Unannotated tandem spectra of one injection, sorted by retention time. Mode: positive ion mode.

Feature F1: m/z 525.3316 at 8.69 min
TALL, 50-100%: [313.1816]
MEDIUM, 15-50%: [314.1841, 295.1704, 267.1754, 177.1290]
SHORT, 0-15%: [296.1737, 285.1861, 277.1600, 225.1283, 193.0885]

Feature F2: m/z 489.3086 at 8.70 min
TALL, 50-100%: [177.1288]
MEDIUM, 15-50%: [107.0490]
SHORT, 0-15%: [471.2860, 321.1448, 296.1763, 295.1696, 267.1746, 178.1320, 108.0524, 83.0844]

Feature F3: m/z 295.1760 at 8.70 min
TALL, 50-100%: [277.1573, 267.1740, 253.1230, 249.1630]
MEDIUM, 15-50%: [239.1074, 237.1264, 211.1118, 207.1175, 181.1060, 171.0816]

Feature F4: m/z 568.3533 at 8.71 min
TALL, 50-100%: [357.1877, 295.1696]
MEDIUM, 15-50%: [551.3164, 358.1901, 356.1894, 313.1800, 296.1731, 267.1747]
SHORT, 0-15%: [339.1762, 277.1608]

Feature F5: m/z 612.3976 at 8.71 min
TALL, 50-100%: [313.1793, 88.0755]
MEDIUM, 15-50%: [314.1828, 295.1691]
SHORT, 0-15%: [547.2989, 296.1719, 285.1837, 267.1740, 177.1314, 89.0782]

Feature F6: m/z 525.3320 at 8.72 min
TALL, 50-100%: [313.1815]
MEDIUM, 15-50%: [314.1841, 295.1707, 267.1757, 177.1290]
SHORT, 0-15%: [331.1902, 296.1735, 285.1864, 277.1600, 193.0881]

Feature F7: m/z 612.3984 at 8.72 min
TALL, 50-100%: [313.1797, 88.0754]
MEDIUM, 15-50%: [314.1856]
SHORT, 0-15%: [525.3259, 353.1704, 295.1691, 267.1758, 211.1152, 107.0478, 89.0786]

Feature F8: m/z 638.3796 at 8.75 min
TALL, 50-100%: [311.1656, 293.1548, 175.1128, 133.0658]
MEDIUM, 15-50%: [603.3298, 329.1742, 312.1678, 265.1603, 207.1015, 161.0974]

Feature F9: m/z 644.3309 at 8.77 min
TALL, 50-100%: [313.1815, 295.1716]
MEDIUM, 15-50%: [383.2228, 314.1857]
SHORT, 0-15%: [543.2694, 296.1756, 277.1597, 267.1767, 253.1238, 173.1000]

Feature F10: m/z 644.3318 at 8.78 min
TALL, 50-100%: [313.1823, 295.1711]
MEDIUM, 15-50%: [543.2737, 383.2233, 314.1855]
SHORT, 0-15%: [644.3278, 351.1577, 296.1732, 267.1758, 253.1235]

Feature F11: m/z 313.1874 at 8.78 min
TALL, 50-100%: [295.1703, 127.0399]
MEDIUM, 15-50%: [267.1751, 253.1245, 225.1281, 217.1250, 199.1130, 183.1062, 123.0806, 99.0448]

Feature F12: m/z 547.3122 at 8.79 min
TALL, 50-100%: [353.1727]
MEDIUM, 15-50%: [354.1760]
SHORT, 0-15%: [355.1844, 353.2212, 336.1609, 335.1634]

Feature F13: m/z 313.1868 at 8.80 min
TALL, 50-100%: [127.0402]
MEDIUM, 15-50%: [295.1698, 267.1768, 183.1035, 99.0438]
SHORT, 0-15%: [253.1254, 211.1129, 207.1181, 128.0426, 123.0811]

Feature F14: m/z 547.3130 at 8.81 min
TALL, 50-100%: [353.1727]
MEDIUM, 15-50%: [354.1764]
SHORT, 0-15%: [355.1890, 335.1617, 313.1801]

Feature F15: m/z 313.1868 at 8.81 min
TALL, 50-100%: [127.0400]
MEDIUM, 15-50%: [183.1033, 99.0442]
SHORT, 0-15%: [295.1703, 267.1769, 225.1283, 207.1199, 201.1144, 128.0424, 123.0795]

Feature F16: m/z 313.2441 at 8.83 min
TALL, 50-100%: [127.0399]
MEDIUM, 15-50%: [183.1029, 99.0442]
SHORT, 0-15%: [295.1713, 267.1776, 225.1280, 201.1133, 184.1067, 128.0423, 123.0802]

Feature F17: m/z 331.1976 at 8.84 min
TALL, 50-100%: [127.0398]
MEDIUM, 15-50%: [313.1827, 201.1141, 183.1035, 99.0446]
SHORT, 0-15%: [314.1852, 313.2400, 295.1704, 184.1065, 128.0432]

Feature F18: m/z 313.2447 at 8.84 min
TALL, 50-100%: [127.0399]
MEDIUM, 15-50%: [183.1034, 99.0443]
SHORT, 0-15%: [295.1716, 267.1762, 225.1298, 201.1134, 184.1078, 128.0428, 123.0810]

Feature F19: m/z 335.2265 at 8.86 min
TALL, 50-100%: [149.0248]
MEDIUM, 15-50%: [223.0977]
SHORT, 0-15%: [320.3849, 256.9298, 219.1706, 205.0872, 183.2140, 150.0246, 123.0775, 80.9504]

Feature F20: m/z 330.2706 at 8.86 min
TALL, 50-100%: [183.1040, 127.0400]
MEDIUM, 15-50%: [313.1816, 201.1144, 99.0437]
SHORT, 0-15%: [313.2379, 295.1729, 184.1060, 145.0506, 128.0432]

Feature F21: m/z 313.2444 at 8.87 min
TALL, 50-100%: [127.0402]
MEDIUM, 15-50%: [183.1029, 99.0442]
SHORT, 0-15%: [295.1725, 225.1255, 201.1142, 184.1059, 145.0508, 128.0426]

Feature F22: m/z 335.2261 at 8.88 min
TALL, 50-100%: [149.0253]
SHORT, 0-15%: [223.1013, 205.0944, 155.0565, 152.1542, 150.0322, 128.1212, 123.1239, 121.1007, 81.0076]

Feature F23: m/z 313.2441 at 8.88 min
TALL, 50-100%: [127.0397]
MEDIUM, 15-50%: [183.1039, 99.0434]
SHORT, 0-15%: [295.1717, 267.1829, 225.1321, 201.1105, 184.1071, 145.0516, 128.0423]

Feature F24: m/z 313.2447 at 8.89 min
TALL, 50-100%: [127.0401]
MEDIUM, 15-50%: [183.1041, 99.0441]
SHORT, 0-15%: [295.1700, 225.1271, 201.1141, 184.1084, 145.0529, 128.0444]

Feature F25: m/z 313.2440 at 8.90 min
TALL, 50-100%: [127.0399]
MEDIUM, 15-50%: [183.1027, 99.0443]
SHORT, 0-15%: [295.1715, 201.1134, 184.1077, 145.0502, 128.0455, 71.0861]

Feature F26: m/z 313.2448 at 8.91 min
TALL, 50-100%: [127.0397]
MEDIUM, 15-50%: [183.1028, 99.0448]
SHORT, 0-15%: [295.1721, 225.1298, 201.1146, 145.0493, 128.0424, 100.0499]

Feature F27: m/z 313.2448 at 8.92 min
TALL, 50-100%: [127.0402]
MEDIUM, 15-50%: [183.1026, 99.0440]
SHORT, 0-15%: [297.1909, 295.1695, 201.1140, 184.1061, 145.0513, 128.0438]

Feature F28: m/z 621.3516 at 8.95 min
TALL, 50-100%: [311.1648, 293.1544, 133.0656]
MEDIUM, 15-50%: [312.1668, 265.1566, 207.1050, 175.1128, 161.0976, 107.0500, 81.0674]

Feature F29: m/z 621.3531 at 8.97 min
TALL, 50-100%: [311.1675, 293.1561, 175.1119, 133.0655]
MEDIUM, 15-50%: [265.1595, 207.1053, 189.0928, 161.0974, 134.0683, 107.0508]

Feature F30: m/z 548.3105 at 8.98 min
TALL, 50-100%: [531.2731, 119.0866]
MEDIUM, 15-50%: [532.2766, 263.1318, 133.0653]
SHORT, 0-15%: [411.1853, 397.1996, 353.1740, 264.1279, 120.0895]

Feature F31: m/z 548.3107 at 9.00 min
TALL, 50-100%: [531.2747, 119.0861]
MEDIUM, 15-50%: [532.2779, 397.2020, 263.1308, 133.0663]
SHORT, 0-15%: [411.1791, 353.1757, 264.1328, 120.0895]

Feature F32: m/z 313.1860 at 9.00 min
TALL, 50-100%: [295.1698, 183.1040, 127.0402, 123.0798, 99.0425]
MEDIUM, 15-50%: [267.1766, 225.1325, 191.1110, 147.1211, 123.0452]

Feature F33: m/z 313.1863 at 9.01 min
TALL, 50-100%: [313.1820]
MEDIUM, 15-50%: [295.1724, 127.0415]
SHORT, 0-15%: [267.1711, 207.1204, 197.1358, 183.1112, 173.0967, 123.0789, 99.0463]

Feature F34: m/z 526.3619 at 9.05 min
TALL, 50-100%: [297.1874, 279.1774]
MEDIUM, 15-50%: [509.3253, 298.1879, 269.1915, 267.1767, 241.1261, 209.1338, 177.1289, 107.0504]

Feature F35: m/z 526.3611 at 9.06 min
TALL, 50-100%: [297.1876, 279.1763, 269.1927]
MEDIUM, 15-50%: [509.3267, 298.1889, 267.1813, 251.1821, 215.1093, 209.1346, 177.1293]

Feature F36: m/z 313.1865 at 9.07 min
TALL, 50-100%: [295.1698, 171.0798, 127.0401]
MEDIUM, 15-50%: [267.1711, 249.1738, 211.1111, 183.1088, 163.1234, 159.1196, 123.0832]

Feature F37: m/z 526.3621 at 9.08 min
TALL, 50-100%: [297.1865, 279.1763, 269.1927]
MEDIUM, 15-50%: [509.3272, 298.1891, 267.1783, 251.1807, 177.1301]
SHORT, 0-15%: [510.3318, 270.1961]

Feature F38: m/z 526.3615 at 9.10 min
TALL, 50-100%: [297.1862, 279.1748, 269.1915]
MEDIUM, 15-50%: [509.3246, 298.1901, 267.1753, 177.1295]
SHORT, 0-15%: [510.3268, 185.0966, 171.1194]

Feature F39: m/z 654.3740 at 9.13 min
TALL, 50-100%: [311.1656]
MEDIUM, 15-50%: [577.3141, 312.1689, 293.1548, 283.1698, 265.1607, 149.0978, 107.0494]
SHORT, 0-15%: [251.1449, 161.0956]

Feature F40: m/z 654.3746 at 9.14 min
TALL, 50-100%: [311.1641, 293.1551]
MEDIUM, 15-50%: [577.3131, 312.1686, 283.1714, 265.1600, 149.0970, 107.0486]
SHORT, 0-15%: [275.1409, 161.0962]

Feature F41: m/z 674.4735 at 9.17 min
TALL, 50-100%: [545.3135, 489.2480, 323.1867]
MEDIUM, 15-50%: [601.3734, 546.3148, 527.2974, 490.2514, 433.1864, 267.1250, 177.1273]

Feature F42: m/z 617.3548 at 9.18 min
TALL, 50-100%: [423.2149, 335.1641]
MEDIUM, 15-50%: [424.2151]
SHORT, 0-15%: [383.3293, 336.1673, 317.1507, 313.1839, 295.1755, 217.1216, 191.1788]

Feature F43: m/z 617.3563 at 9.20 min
TALL, 50-100%: [423.2134]
MEDIUM, 15-50%: [424.2180, 335.1622]
SHORT, 0-15%: [425.2169, 383.3356, 336.1635, 317.1523, 313.1820, 295.1699, 217.1239]

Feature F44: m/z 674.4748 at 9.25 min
TALL, 50-100%: [545.3112, 489.2499, 323.1871]
MEDIUM, 15-50%: [546.3146, 527.3021, 433.1860, 277.1617, 267.1260, 149.0980, 107.0495]

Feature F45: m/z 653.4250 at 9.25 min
TALL, 50-100%: [311.1646, 88.0752]
MEDIUM, 15-50%: [577.3204, 313.1815, 312.1713, 293.1585, 283.1719, 265.1609, 149.0979, 107.0483]

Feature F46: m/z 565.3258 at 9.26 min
TALL, 50-100%: [313.1823]
MEDIUM, 15-50%: [314.1856, 295.1713]
SHORT, 0-15%: [565.3186, 355.1932, 277.1586, 267.1771, 251.1499, 175.1137, 133.0663]

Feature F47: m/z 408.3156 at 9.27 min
TALL, 50-100%: [250.1800]
MEDIUM, 15-50%: [266.1738, 236.1636, 221.1762]
SHORT, 0-15%: [406.2918, 251.1838, 206.1547, 178.1210, 94.0256, 81.0182]

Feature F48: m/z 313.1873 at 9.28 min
TALL, 50-100%: [295.1702, 267.1767, 207.1185, 199.1137]
MEDIUM, 15-50%: [253.1273, 225.1297, 217.1258, 173.0980, 163.1125, 123.0810]

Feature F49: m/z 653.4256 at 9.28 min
TALL, 50-100%: [311.1663, 293.1556, 88.0758]
MEDIUM, 15-50%: [313.1818, 312.1662, 295.1769, 149.0987, 107.0507]
SHORT, 0-15%: [577.3214, 314.1914]

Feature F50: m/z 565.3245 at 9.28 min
TALL, 50-100%: [313.1817]
MEDIUM, 15-50%: [314.1849, 295.1705]
SHORT, 0-15%: [277.1601, 267.1761, 253.1241, 251.1474, 211.1147, 175.1140, 133.0653]

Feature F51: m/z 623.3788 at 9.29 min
TALL, 50-100%: [295.1707]
MEDIUM, 15-50%: [443.2424, 365.2073, 337.1801, 313.1823, 277.1606]
SHORT, 0-15%: [425.2354, 383.2227, 355.1898, 149.0983]

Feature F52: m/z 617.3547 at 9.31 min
TALL, 50-100%: [423.2155, 335.1636]
MEDIUM, 15-50%: [424.2188]
SHORT, 0-15%: [425.2224, 336.1675, 317.1525, 313.1830, 295.1693, 287.1627, 217.1220]

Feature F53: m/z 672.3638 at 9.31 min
TALL, 50-100%: [418.2014, 277.1608, 149.0976]
MEDIUM, 15-50%: [506.2548, 488.2428, 313.1813, 295.1708, 177.1293, 124.0405, 107.0497]

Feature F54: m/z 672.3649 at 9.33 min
TALL, 50-100%: [418.2028, 277.1609, 149.0979]
MEDIUM, 15-50%: [584.3003, 506.2527, 488.2440, 295.1713, 177.1290, 124.0401, 107.0497]

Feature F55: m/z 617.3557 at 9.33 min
TALL, 50-100%: [423.2157, 335.1625]
MEDIUM, 15-50%: [424.2188]
SHORT, 0-15%: [423.2797, 336.1657, 317.1521, 313.1822, 295.1707, 287.1654, 217.1217]

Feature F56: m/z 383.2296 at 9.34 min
TALL, 50-100%: [313.1817, 295.1709]
MEDIUM, 15-50%: [365.2135, 314.1845, 296.1738]
SHORT, 0-15%: [277.1620, 267.1759, 253.1229, 225.1284, 159.0827]

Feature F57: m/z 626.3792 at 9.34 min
TALL, 50-100%: [295.1711]
MEDIUM, 15-50%: [443.2436, 365.2116, 355.1908, 337.1808, 313.1800, 296.1746, 277.1606, 149.0974, 107.0496]

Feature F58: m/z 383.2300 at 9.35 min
TALL, 50-100%: [313.1812, 295.1713]
MEDIUM, 15-50%: [365.2126, 314.1841, 296.1741, 277.1608]
SHORT, 0-15%: [271.1345, 267.1747, 225.1313, 211.1139]

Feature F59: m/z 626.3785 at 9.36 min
TALL, 50-100%: [295.1713]
MEDIUM, 15-50%: [443.2436, 365.2116, 355.1906, 337.1817, 313.1818, 296.1748, 277.1604, 149.0974]
SHORT, 0-15%: [107.0495]

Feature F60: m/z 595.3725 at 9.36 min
TALL, 50-100%: [401.2333, 383.2225, 313.1813, 295.1714]
MEDIUM, 15-50%: [365.2115, 314.1848, 296.1751, 191.1449, 177.1293]
SHORT, 0-15%: [277.1590]

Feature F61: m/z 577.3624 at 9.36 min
TALL, 50-100%: [295.1709, 177.1291]
MEDIUM, 15-50%: [296.1729, 107.0495]
SHORT, 0-15%: [313.1826, 277.1595, 239.1094, 178.1319, 159.0846, 83.0843]

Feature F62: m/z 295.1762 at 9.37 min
TALL, 50-100%: [225.1289]
MEDIUM, 15-50%: [277.1599, 267.1736, 226.1314]
SHORT, 0-15%: [262.1367, 253.1236, 249.1636, 207.1218, 181.1032, 161.0962]

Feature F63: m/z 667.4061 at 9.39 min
TALL, 50-100%: [295.1682, 177.1297, 149.0977]
MEDIUM, 15-50%: [443.2516, 418.1975, 385.2074, 385.1916, 385.1824, 277.1565, 107.0505]

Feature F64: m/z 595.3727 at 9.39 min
TALL, 50-100%: [401.2339, 383.2224, 313.1813, 295.1711]
MEDIUM, 15-50%: [402.2357, 365.2104, 314.1850, 296.1752, 191.1447, 177.1297]

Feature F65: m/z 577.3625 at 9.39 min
TALL, 50-100%: [295.1711, 177.1299]
MEDIUM, 15-50%: [296.1738, 107.0494]
SHORT, 0-15%: [313.1810, 277.1591, 239.1075, 183.1183, 178.1318, 159.0816]

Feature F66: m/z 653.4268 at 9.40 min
TALL, 50-100%: [311.1655]
MEDIUM, 15-50%: [577.3168, 355.1931, 337.1814, 313.1791, 295.1664, 293.1531, 277.1632, 149.0987, 88.0756]

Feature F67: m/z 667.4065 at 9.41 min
TALL, 50-100%: [295.1725]
MEDIUM, 15-50%: [443.2462, 383.2305, 365.2134, 313.1809, 277.1589, 177.1309, 149.0990, 124.0407]
SHORT, 0-15%: [278.1615]

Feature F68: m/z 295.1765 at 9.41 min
TALL, 50-100%: [225.1284]
MEDIUM, 15-50%: [277.1544, 267.1744, 265.1609, 251.1449, 211.1115, 207.1193]
SHORT, 0-15%: [226.1288, 209.0984, 185.0962]

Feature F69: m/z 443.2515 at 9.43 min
TALL, 50-100%: [295.1708]
MEDIUM, 15-50%: [365.2104, 357.1880, 355.1911, 296.1747, 277.1611]
SHORT, 0-15%: [383.2216, 356.1880, 313.1802, 267.1746]

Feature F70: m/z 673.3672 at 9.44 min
TALL, 50-100%: [418.2019, 295.1707, 277.1606, 149.0974]
MEDIUM, 15-50%: [584.3004, 506.2541, 488.2423, 177.1290, 124.0401, 107.0495]

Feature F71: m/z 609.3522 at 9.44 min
TALL, 50-100%: [295.1702]
MEDIUM, 15-50%: [443.2412, 365.2089, 337.1802, 313.1820, 296.1739, 277.1586, 149.0979, 107.0493]
SHORT, 0-15%: [355.1897]

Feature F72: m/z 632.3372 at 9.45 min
TALL, 50-100%: [465.2244, 377.1716, 317.1515]
MEDIUM, 15-50%: [466.2239, 405.2029, 378.1765, 295.1703, 277.1587]
SHORT, 0-15%: [437.1903, 318.1565]

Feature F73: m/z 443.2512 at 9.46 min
TALL, 50-100%: [295.1704]
MEDIUM, 15-50%: [365.2116, 355.1895, 277.1607]
SHORT, 0-15%: [425.2346, 383.2206, 356.1972, 296.1731, 267.1772, 199.1129]

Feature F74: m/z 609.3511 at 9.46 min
TALL, 50-100%: [295.1709]
MEDIUM, 15-50%: [443.2436, 337.1768, 313.1833, 277.1597, 149.0973]
SHORT, 0-15%: [365.2122, 355.1927, 267.1746, 107.0498]

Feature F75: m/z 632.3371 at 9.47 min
TALL, 50-100%: [465.2245, 377.1757, 317.1527]
MEDIUM, 15-50%: [466.2309, 405.2018, 378.1772, 295.1732, 277.1623]
SHORT, 0-15%: [437.1906, 296.1719]

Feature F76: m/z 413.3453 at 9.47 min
TALL, 50-100%: [266.1761, 228.1256, 210.1149]
MEDIUM, 15-50%: [396.3106, 284.1875]
SHORT, 0-15%: [295.1713, 267.1796, 211.1168, 182.1192, 164.1079]

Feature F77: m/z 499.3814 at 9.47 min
TALL, 50-100%: [310.2029, 254.1403]
MEDIUM, 15-50%: [311.2058, 236.1299]
SHORT, 0-15%: [482.3447, 423.3319, 422.3292, 366.2645, 255.1431, 252.1249]

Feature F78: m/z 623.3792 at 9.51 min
TALL, 50-100%: [443.2404, 337.1801, 295.1700]
MEDIUM, 15-50%: [383.2224, 365.2112, 355.1917, 277.1597, 177.1278, 149.0968, 107.0507]

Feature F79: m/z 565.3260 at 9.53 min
TALL, 50-100%: [313.1812]
MEDIUM, 15-50%: [314.1837, 295.1700]
SHORT, 0-15%: [355.1922, 277.1595, 267.1761, 253.1275, 251.1420, 175.1131, 133.0650]

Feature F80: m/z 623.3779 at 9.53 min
TALL, 50-100%: [295.1717]
MEDIUM, 15-50%: [443.2419, 355.1911, 337.1790, 313.1806, 277.1581, 149.0976, 107.0489]
SHORT, 0-15%: [365.2086, 267.1799]

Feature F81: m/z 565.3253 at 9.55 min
TALL, 50-100%: [313.1807]
MEDIUM, 15-50%: [314.1842, 295.1703]
SHORT, 0-15%: [285.1846, 277.1606, 267.1755, 251.1436, 249.1640, 175.1138, 133.0656]

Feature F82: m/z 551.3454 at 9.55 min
TALL, 50-100%: [313.1805, 295.1699]
MEDIUM, 15-50%: [314.1835, 267.1767, 251.1415, 249.1664, 133.0662]
SHORT, 0-15%: [296.1732, 277.1623, 203.1447]

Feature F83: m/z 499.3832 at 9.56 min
TALL, 50-100%: [310.2028, 254.1409, 236.1306]
MEDIUM, 15-50%: [422.3268, 366.2617, 311.2051]
SHORT, 0-15%: [482.3446, 255.1424, 252.1241, 237.1333]

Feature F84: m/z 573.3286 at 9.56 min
TALL, 50-100%: [353.1734]
MEDIUM, 15-50%: [354.1766]
SHORT, 0-15%: [355.1811, 336.1646, 335.1613, 314.1815, 313.1774]

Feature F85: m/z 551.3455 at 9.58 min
TALL, 50-100%: [313.1807]
MEDIUM, 15-50%: [314.1836, 295.1693, 267.1757, 133.0659]
SHORT, 0-15%: [251.1445, 249.1651, 225.1295, 207.1170, 203.1448]

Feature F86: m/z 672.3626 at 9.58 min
TALL, 50-100%: [418.1996, 277.1602, 149.0970]
MEDIUM, 15-50%: [296.1745, 295.1703, 177.1289, 124.0399, 107.0490]
SHORT, 0-15%: [584.2971, 488.2413]

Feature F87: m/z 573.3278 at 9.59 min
TALL, 50-100%: [353.1729]
MEDIUM, 15-50%: [354.1760]
SHORT, 0-15%: [355.1754, 353.2238, 336.1668, 335.1628, 314.1827, 313.1787]

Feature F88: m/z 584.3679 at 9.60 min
TALL, 50-100%: [313.1803, 295.1704]
MEDIUM, 15-50%: [355.1902, 314.1837, 285.1861, 280.1543, 277.1610, 267.1757, 237.1291, 177.1295]

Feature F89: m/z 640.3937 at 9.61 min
TALL, 50-100%: [311.1657, 293.1544, 177.1293]
MEDIUM, 15-50%: [605.3456, 329.1754, 312.1683, 283.1695, 265.1607, 161.0967, 107.0488]

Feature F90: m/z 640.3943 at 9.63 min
TALL, 50-100%: [311.1657, 293.1550, 177.1289]
MEDIUM, 15-50%: [605.3445, 329.1758, 312.1680, 283.1711, 265.1598, 161.0976, 107.0490]

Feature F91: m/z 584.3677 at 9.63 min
TALL, 50-100%: [313.1810, 295.1707, 267.1754]
MEDIUM, 15-50%: [355.1914, 337.1811, 314.1833, 296.1734, 280.1553, 277.1593, 177.1289]

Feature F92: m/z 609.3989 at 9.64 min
TALL, 50-100%: [295.1709, 267.1750]
MEDIUM, 15-50%: [313.1808, 277.1603, 239.1808, 227.1075, 225.1261, 203.1440, 133.0645, 107.0486]

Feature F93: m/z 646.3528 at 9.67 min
TALL, 50-100%: [545.2863]
MEDIUM, 15-50%: [546.2903, 351.1588]
SHORT, 0-15%: [547.2921, 545.3701, 528.2805, 527.2766, 352.1624, 333.1463]

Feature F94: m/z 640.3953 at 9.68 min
TALL, 50-100%: [311.1655, 293.1549, 177.1290]
MEDIUM, 15-50%: [605.3456, 329.1750, 312.1688, 283.1698, 265.1600, 161.0975, 107.0492]

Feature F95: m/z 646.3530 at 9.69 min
TALL, 50-100%: [545.2863]
MEDIUM, 15-50%: [546.2922, 351.1577]
SHORT, 0-15%: [547.2911, 528.2773, 527.2776, 451.2157, 352.1657, 333.1469, 177.0947]

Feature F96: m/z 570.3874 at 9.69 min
TALL, 50-100%: [353.1732, 313.1806]
MEDIUM, 15-50%: [314.1839]
SHORT, 0-15%: [335.1659, 315.1893, 296.1738, 295.1722, 285.1877, 267.1762, 171.0816]

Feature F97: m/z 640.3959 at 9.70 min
TALL, 50-100%: [311.1657, 293.1551, 177.1288]
MEDIUM, 15-50%: [605.3465, 329.1765, 312.1690, 283.1709, 265.1599, 161.0975, 107.0496]

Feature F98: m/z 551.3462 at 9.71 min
TALL, 50-100%: [313.1814]
MEDIUM, 15-50%: [314.1846, 295.1710, 267.1763, 203.1445, 133.0658]
SHORT, 0-15%: [277.1595, 249.1649, 225.1300, 107.0498]

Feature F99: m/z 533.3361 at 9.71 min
TALL, 50-100%: [313.1800, 295.1706, 203.1451, 133.0659]
MEDIUM, 15-50%: [515.3146, 497.3077, 296.1732, 267.1747, 107.0502]
SHORT, 0-15%: [277.1578]

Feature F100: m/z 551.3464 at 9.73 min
TALL, 50-100%: [313.1819]
MEDIUM, 15-50%: [314.1841, 295.1709, 267.1762, 203.1450, 133.0658]
SHORT, 0-15%: [296.1733, 277.1602, 225.1295, 107.0494]

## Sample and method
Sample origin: Euphorbia amygdaloides
Acquired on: Maxis II q-TOF
Preparation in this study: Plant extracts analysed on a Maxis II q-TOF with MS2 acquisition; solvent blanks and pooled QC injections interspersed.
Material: stem
Dataset: Various plant parts
